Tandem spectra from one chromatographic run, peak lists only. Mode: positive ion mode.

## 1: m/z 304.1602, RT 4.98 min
ions:
  105.035: 435
  160.990: 214
  197.013: 265
  201.080: 293
  215.024: 636
  229.078: 312
  231.087: 320
  245.067: 269
  247.083: 466
  251.094: 300
  263.078: 999
  269.107: 254
  271.119: 303
  287.117: 413

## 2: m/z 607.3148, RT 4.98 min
ions:
  187.115: 72
  247.086: 190
  251.097: 70
  261.110: 172
  262.113: 64
  269.104: 144
  287.115: 193
  351.188: 176
  369.192: 751
  370.200: 191
  387.205: 999
  388.209: 176
  508.402: 112
  607.320: 63

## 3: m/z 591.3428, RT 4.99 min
ions:
  239.083: 51
  261.108: 999
  262.110: 306
  335.210: 96
  336.214: 59
  337.210: 94
  350.196: 59
  351.177: 60
  353.155: 83
  353.226: 967
  354.231: 383
  371.231: 230
  372.224: 51
  387.203: 73

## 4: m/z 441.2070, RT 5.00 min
ions:
  199.044: 161
  199.102: 131
  221.078: 171
  227.056: 133
  229.086: 155
  233.076: 196
  245.075: 519
  249.099: 128
  261.109: 395
  263.085: 169
  285.118: 188
  286.120: 160
  385.166: 190
  441.207: 999

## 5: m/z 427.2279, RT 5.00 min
ions:
  193.070: 123
  193.159: 129
  211.094: 163
  212.083: 119
  215.019: 152
  229.089: 130
  231.083: 129
  247.102: 299
  261.094: 120
  267.112: 113
  269.105: 156
  285.118: 234
  369.196: 337
  427.226: 999

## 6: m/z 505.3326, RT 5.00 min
ions:
  125.061: 24
  207.129: 26
  215.023: 66
  227.059: 25
  261.108: 234
  262.111: 53
  265.136: 56
  267.119: 51
  267.155: 454
  268.157: 56
  295.085: 39
  317.071: 23
  503.270: 39
  505.332: 999

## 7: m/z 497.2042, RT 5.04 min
ions:
  117.069: 32
  259.094: 350
  260.096: 28
  261.108: 999
  262.112: 112
  377.154: 38
  437.174: 48
  497.199: 42

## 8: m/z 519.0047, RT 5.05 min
ions:
  233.074: 281
  261.109: 999
  262.121: 127
  279.154: 124
  281.172: 129
  293.169: 185
  307.167: 151
  447.291: 182
  480.486: 146
  498.493: 184
  507.500: 154
  508.016: 135
  517.277: 253
  517.308: 251

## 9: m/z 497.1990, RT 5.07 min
ions:
  117.071: 44
  133.101: 52
  151.108: 27
  215.029: 28
  257.118: 27
  259.092: 103
  260.101: 28
  261.109: 999
  262.114: 161
  317.137: 53
  377.158: 83
  378.155: 35
  437.175: 108
  497.201: 36

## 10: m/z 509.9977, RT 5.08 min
ions:
  259.095: 138
  261.109: 736
  262.117: 114
  275.086: 999
  293.178: 110
  386.473: 70
  424.473: 159
  435.134: 91
  480.485: 84
  489.482: 103
  491.268: 73
  498.483: 92
  499.504: 78
  507.489: 101

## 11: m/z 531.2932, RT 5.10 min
ions:
  133.052: 70
  141.092: 72
  193.051: 87
  235.128: 138
  261.108: 999
  262.116: 112
  271.155: 67
  282.201: 65
  290.140: 75
  293.171: 238
  300.181: 63
  319.156: 71
  324.083: 76
  488.170: 64

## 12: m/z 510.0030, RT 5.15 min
ions:
  233.084: 530
  259.091: 716
  261.105: 999
  267.127: 873
  277.087: 557
  341.094: 469
  395.487: 486
  442.986: 450
  451.487: 513
  471.185: 568
  480.488: 851
  507.249: 423
  507.300: 683
  508.256: 626

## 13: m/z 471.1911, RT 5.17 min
ions:
  171.107: 104
  187.111: 104
  233.075: 296
  245.070: 263
  257.161: 96
  259.093: 868
  260.097: 122
  261.111: 999
  262.108: 209
  263.082: 355
  281.094: 102
  283.084: 112
  319.104: 108
  471.189: 235

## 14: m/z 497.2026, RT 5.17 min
ions:
  175.111: 60
  183.103: 34
  235.136: 31
  259.092: 693
  260.092: 112
  261.109: 999
  262.109: 107
  285.097: 33
  317.140: 119
  377.155: 75
  378.157: 31
  437.185: 126
  438.175: 33
  497.198: 83

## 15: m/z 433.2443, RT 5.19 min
ions:
  97.101: 308
  107.092: 168
  125.095: 977
  153.089: 181
  171.100: 766
  189.110: 436
  213.040: 168
  227.125: 639
  245.140: 999
  247.086: 213
  277.220: 182
  417.261: 802
  431.257: 244
  433.249: 924

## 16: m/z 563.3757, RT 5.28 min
ions:
  135.043: 12
  154.100: 14
  183.099: 16
  323.217: 11
  367.200: 12
  381.119: 12
  387.245: 14
  415.207: 12
  421.254: 11
  447.264: 13
  560.329: 20
  561.302: 20
  561.340: 24
  563.375: 999

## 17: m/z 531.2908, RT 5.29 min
ions:
  83.051: 63
  153.091: 67
  209.123: 62
  209.153: 65
  261.108: 999
  262.109: 206
  263.134: 63
  313.157: 62
  333.204: 62
  335.182: 81
  337.099: 115
  339.034: 65
  393.241: 75
  531.293: 107

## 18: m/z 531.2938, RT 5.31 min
ions:
  95.012: 101
  149.055: 78
  162.105: 74
  173.078: 64
  185.123: 87
  245.034: 57
  252.022: 57
  261.111: 999
  262.116: 74
  293.179: 77
  295.113: 60
  295.148: 74
  377.106: 56
  531.290: 179

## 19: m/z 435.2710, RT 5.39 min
ions:
  101.100: 80
  124.038: 122
  131.086: 86
  164.922: 105
  181.159: 95
  191.141: 85
  211.087: 79
  217.096: 95
  227.128: 97
  239.088: 119
  245.143: 124
  433.209: 195
  433.261: 279
  435.274: 999

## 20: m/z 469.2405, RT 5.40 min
ions:
  121.063: 195
  153.089: 139
  164.123: 142
  207.092: 78
  225.088: 78
  233.076: 205
  247.095: 107
  249.023: 115
  259.098: 113
  261.110: 999
  299.134: 159
  353.200: 92
  416.418: 85
  469.242: 122

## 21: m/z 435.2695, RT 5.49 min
ions:
  109.062: 93
  125.094: 115
  133.068: 81
  187.156: 83
  212.078: 76
  227.126: 240
  263.081: 75
  277.143: 78
  287.035: 108
  311.048: 90
  338.118: 91
  417.251: 79
  433.253: 322
  435.268: 999

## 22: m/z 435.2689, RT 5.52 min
ions:
  148.051: 73
  227.117: 125
  228.131: 81
  229.143: 88
  234.118: 71
  244.074: 79
  245.120: 91
  247.107: 89
  263.134: 102
  303.200: 67
  307.201: 68
  351.178: 77
  433.255: 540
  435.270: 999

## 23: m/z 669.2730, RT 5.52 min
ions:
  169.101: 115
  183.118: 107
  227.141: 190
  261.108: 128
  337.194: 200
  353.099: 314
  354.106: 120
  355.100: 134
  489.207: 175
  549.223: 292
  550.233: 96
  609.253: 713
  610.255: 132
  669.269: 999

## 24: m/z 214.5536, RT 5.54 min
ions:
  95.089: 104
  105.030: 342
  119.038: 126
  121.028: 999
  122.032: 187
  143.106: 107
  147.987: 112
  157.100: 122
  165.994: 125
  179.001: 134
  190.954: 131
  197.012: 326
  200.047: 95
  202.016: 129

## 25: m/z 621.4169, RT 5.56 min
ions:
  191.065: 20
  227.131: 43
  245.139: 21
  283.111: 15
  289.182: 19
  293.174: 15
  333.148: 14
  353.099: 194
  354.105: 32
  359.174: 15
  381.130: 15
  415.227: 33
  619.358: 27
  621.415: 999

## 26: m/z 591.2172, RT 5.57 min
ions:
  147.076: 22
  167.075: 25
  177.101: 20
  227.119: 23
  229.153: 23
  261.109: 212
  262.115: 22
  335.209: 21
  353.098: 999
  354.101: 164

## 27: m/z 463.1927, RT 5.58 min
ions:
  199.146: 61
  215.019: 102
  217.119: 75
  219.066: 68
  233.080: 175
  247.095: 57
  251.077: 60
  273.007: 58
  273.134: 65
  287.126: 72
  306.103: 125
  347.108: 69
  405.963: 85
  463.192: 999

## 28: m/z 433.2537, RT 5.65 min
ions:
  84.959: 67
  97.103: 68
  109.133: 55
  121.027: 59
  163.102: 56
  165.053: 95
  171.098: 69
  184.961: 58
  197.006: 60
  217.095: 59
  227.130: 80
  253.036: 69
  358.101: 57
  433.254: 999

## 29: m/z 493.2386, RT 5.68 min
ions:
  127.083: 87
  163.040: 80
  163.064: 79
  178.087: 87
  249.104: 132
  251.112: 87
  319.187: 99
  365.193: 78
  377.065: 84
  381.074: 90
  463.267: 84
  491.261: 123
  491.300: 249
  493.240: 999

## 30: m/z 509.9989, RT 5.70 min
ions:
  207.134: 119
  261.108: 999
  261.159: 119
  262.110: 250
  265.147: 187
  265.180: 173
  357.230: 135
  395.458: 113
  422.067: 118
  441.300: 121
  451.485: 156
  488.442: 118
  498.487: 201
  507.496: 231

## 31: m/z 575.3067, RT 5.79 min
ions:
  143.071: 164
  153.091: 164
  171.100: 167
  175.094: 219
  189.113: 254
  213.113: 346
  227.129: 999
  228.134: 156
  245.139: 248
  369.191: 200
  383.210: 170
  387.195: 172
  401.208: 159
  539.281: 232

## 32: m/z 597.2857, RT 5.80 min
ions:
  189.115: 82
  199.105: 88
  213.110: 219
  215.121: 84
  247.090: 83
  351.202: 104
  353.096: 121
  409.181: 120
  423.195: 118
  437.209: 119
  441.210: 90
  595.301: 130
  595.360: 121
  597.289: 999

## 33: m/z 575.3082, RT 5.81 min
ions:
  139.077: 199
  153.098: 159
  157.084: 133
  171.108: 171
  189.111: 276
  213.112: 286
  227.126: 999
  249.153: 136
  261.111: 126
  262.113: 119
  369.197: 158
  383.205: 136
  397.217: 118
  435.237: 127

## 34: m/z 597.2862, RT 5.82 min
ions:
  197.076: 116
  247.097: 158
  267.111: 108
  353.198: 119
  368.154: 88
  409.180: 132
  423.205: 96
  425.185: 121
  437.218: 107
  441.191: 102
  452.762: 86
  497.198: 144
  595.329: 143
  597.288: 999

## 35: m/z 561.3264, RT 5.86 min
ions:
  97.098: 198
  125.095: 755
  157.088: 332
  171.102: 361
  175.095: 230
  189.111: 999
  213.112: 465
  227.128: 692
  231.120: 233
  245.139: 231
  355.211: 288
  373.218: 233
  401.219: 286
  559.325: 201

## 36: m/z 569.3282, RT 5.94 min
ions:
  167.107: 147
  183.101: 223
  211.100: 128
  227.130: 153
  247.101: 105
  267.174: 107
  359.239: 111
  381.222: 242
  387.238: 104
  409.214: 372
  410.219: 242
  417.221: 110
  567.338: 108
  569.326: 999

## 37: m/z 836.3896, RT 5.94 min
ions:
  179.100: 231
  279.173: 999
  339.194: 774
  340.197: 330
  399.214: 317
  400.218: 369
  459.235: 284
  460.235: 305
  477.266: 269
  519.251: 400
  639.301: 470
  699.326: 295
  721.302: 332
  781.327: 413

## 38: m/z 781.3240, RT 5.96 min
ions:
  115.038: 92
  135.083: 84
  184.072: 100
  227.129: 89
  398.994: 82
  408.218: 85
  508.904: 98
  517.183: 87
  601.259: 92
  633.899: 90
  661.272: 143
  721.301: 203
  722.305: 219
  781.323: 999

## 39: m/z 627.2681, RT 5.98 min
ions:
  125.099: 185
  213.114: 314
  227.126: 880
  228.129: 171
  263.074: 169
  379.106: 132
  401.160: 143
  439.168: 493
  453.178: 336
  457.168: 669
  624.297: 122
  625.316: 146
  625.362: 191
  627.264: 999

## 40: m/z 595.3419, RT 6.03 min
ions:
  171.106: 352
  189.110: 258
  227.128: 999
  285.120: 327
  307.226: 297
  387.234: 520
  388.234: 372
  409.213: 569
  437.217: 421
  438.209: 263
  451.211: 231
  557.339: 262
  593.320: 272
  595.340: 845

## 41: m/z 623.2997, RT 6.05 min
ions:
  101.062: 59
  201.136: 62
  208.995: 51
  211.097: 72
  225.116: 56
  254.152: 58
  307.224: 71
  379.105: 79
  435.198: 193
  436.186: 79
  436.241: 55
  437.224: 182
  621.314: 79
  623.300: 999

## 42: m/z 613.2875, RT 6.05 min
ions:
  211.092: 180
  227.122: 311
  245.066: 259
  261.108: 168
  263.082: 236
  369.095: 352
  424.201: 168
  425.189: 999
  426.187: 188
  437.211: 200
  443.189: 257
  453.183: 356
  611.298: 720
  613.286: 757

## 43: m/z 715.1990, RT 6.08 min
ions:
  105.035: 30
  149.060: 74
  217.047: 999
  218.051: 122
  227.127: 22
  235.056: 51
  365.099: 52
  366.098: 44
  367.121: 21
  369.092: 621
  370.096: 73
  413.189: 21
  613.302: 22
  619.287: 20

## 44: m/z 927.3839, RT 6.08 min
ions:
  141.067: 26
  366.222: 29
  369.090: 27
  397.161: 26
  403.223: 24
  411.297: 27
  425.230: 31
  488.264: 24
  807.341: 48
  867.357: 155
  868.365: 70
  923.010: 209
  924.012: 59
  927.384: 999

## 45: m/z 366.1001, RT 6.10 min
ions:
  105.034: 999
  106.037: 75
  133.105: 52
  133.120: 51
  149.059: 725
  150.064: 59
  152.990: 94
  160.991: 76
  162.975: 71
  175.085: 59
  181.049: 134
  217.049: 69
  247.088: 55
  325.213: 51

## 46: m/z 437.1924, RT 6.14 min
ions:
  119.084: 93
  128.068: 74
  133.071: 78
  136.090: 99
  167.104: 74
  267.084: 89
  275.137: 84
  278.847: 74
  286.959: 74
  329.236: 85
  352.131: 74
  405.195: 84
  435.270: 96
  437.191: 999

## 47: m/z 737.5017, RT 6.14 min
ions:
  133.102: 28
  184.070: 60
  233.091: 22
  233.176: 30
  319.298: 23
  353.224: 21
  381.127: 80
  382.134: 35
  395.148: 29
  395.199: 22
  419.224: 30
  437.194: 50
  641.277: 23
  737.502: 999

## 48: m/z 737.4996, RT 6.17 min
ions:
  171.115: 26
  193.118: 41
  261.104: 31
  319.314: 27
  351.171: 25
  381.128: 650
  382.131: 152
  437.193: 29
  453.181: 47
  641.284: 89
  642.295: 32
  735.347: 32
  735.445: 30
  737.501: 999

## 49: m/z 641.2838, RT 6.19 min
ions:
  189.113: 114
  199.149: 269
  200.153: 99
  227.128: 716
  228.131: 149
  245.067: 117
  263.074: 153
  415.162: 102
  453.179: 786
  454.182: 165
  471.190: 412
  472.187: 185
  581.254: 227
  641.283: 999

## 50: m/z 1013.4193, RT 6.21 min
ions:
  119.086: 45
  131.080: 37
  291.206: 37
  335.215: 48
  342.188: 38
  381.125: 46
  471.271: 50
  511.253: 40
  554.566: 37
  678.069: 42
  738.297: 38
  872.385: 44
  953.416: 81
  1013.422: 999

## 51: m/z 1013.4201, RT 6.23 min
ions:
  276.101: 21
  333.207: 35
  386.233: 28
  451.245: 24
  511.264: 47
  769.030: 23
  820.688: 21
  953.400: 93
  954.401: 62
  954.468: 20
  955.408: 26
  1009.461: 20
  1011.422: 28
  1013.421: 999

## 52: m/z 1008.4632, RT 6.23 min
ions:
  245.152: 319
  333.177: 386
  391.229: 560
  451.248: 966
  511.267: 999
  512.268: 449
  571.290: 999
  650.302: 310
  691.351: 310
  751.351: 423
  812.385: 312
  871.406: 513
  953.398: 303
  1008.469: 399

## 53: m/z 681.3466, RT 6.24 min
ions:
  227.126: 162
  263.213: 132
  291.190: 156
  313.084: 112
  321.108: 736
  321.188: 120
  327.095: 109
  381.128: 999
  493.243: 160
  505.196: 138
  511.168: 158
  679.330: 187
  679.446: 121
  681.348: 468

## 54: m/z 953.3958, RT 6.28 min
ions:
  81.033: 106
  98.068: 89
  222.134: 89
  261.104: 118
  291.156: 89
  347.216: 86
  381.128: 150
  426.157: 94
  449.244: 92
  527.167: 87
  632.224: 106
  641.277: 183
  683.324: 91
  953.396: 999

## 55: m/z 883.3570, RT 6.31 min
ions:
  197.121: 113
  220.128: 133
  227.132: 134
  255.160: 132
  273.048: 118
  277.145: 106
  299.173: 123
  322.193: 129
  581.805: 142
  592.298: 110
  617.336: 103
  663.247: 134
  823.343: 245
  883.357: 999

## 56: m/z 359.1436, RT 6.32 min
ions:
  79.020: 79
  105.034: 577
  119.091: 84
  121.028: 999
  136.922: 402
  154.932: 359
  163.083: 109
  172.941: 122
  179.072: 196
  190.952: 547
  208.965: 380
  305.103: 123
  341.127: 191
  343.167: 127

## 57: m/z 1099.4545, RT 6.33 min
ions:
  265.174: 76
  337.112: 148
  341.179: 56
  433.217: 75
  540.351: 52
  570.550: 54
  599.309: 108
  646.636: 51
  718.334: 62
  883.523: 57
  1005.095: 52
  1039.418: 124
  1095.918: 55
  1099.456: 999

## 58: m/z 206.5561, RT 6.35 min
ions:
  105.033: 999
  106.036: 94
  149.091: 90
  150.069: 78
  160.991: 433
  164.982: 79
  165.990: 123
  179.002: 584
  180.005: 100
  184.000: 148
  197.011: 927
  198.013: 79
  199.045: 104
  202.014: 232

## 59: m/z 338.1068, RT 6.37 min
ions:
  105.034: 999
  106.037: 491
  111.046: 192
  121.098: 283
  145.106: 173
  149.058: 504
  151.064: 205
  182.993: 502
  200.006: 182
  201.002: 244
  212.993: 173
  219.014: 443
  255.061: 208
  273.067: 203

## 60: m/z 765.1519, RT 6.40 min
ions:
  149.059: 22
  371.078: 48
  389.087: 26
  451.036: 353
  452.041: 73
  453.028: 27
  469.046: 999
  470.049: 193
  471.052: 64

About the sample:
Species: Homo sapiens
Instrument: maXis
Study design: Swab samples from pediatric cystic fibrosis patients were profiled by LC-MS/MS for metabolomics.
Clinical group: pediatric cystic fibrosis
Method: maXis LC-MS/MS
Study: Pediatric CF samples
Keywords: Cystic fibrosis, pediatric
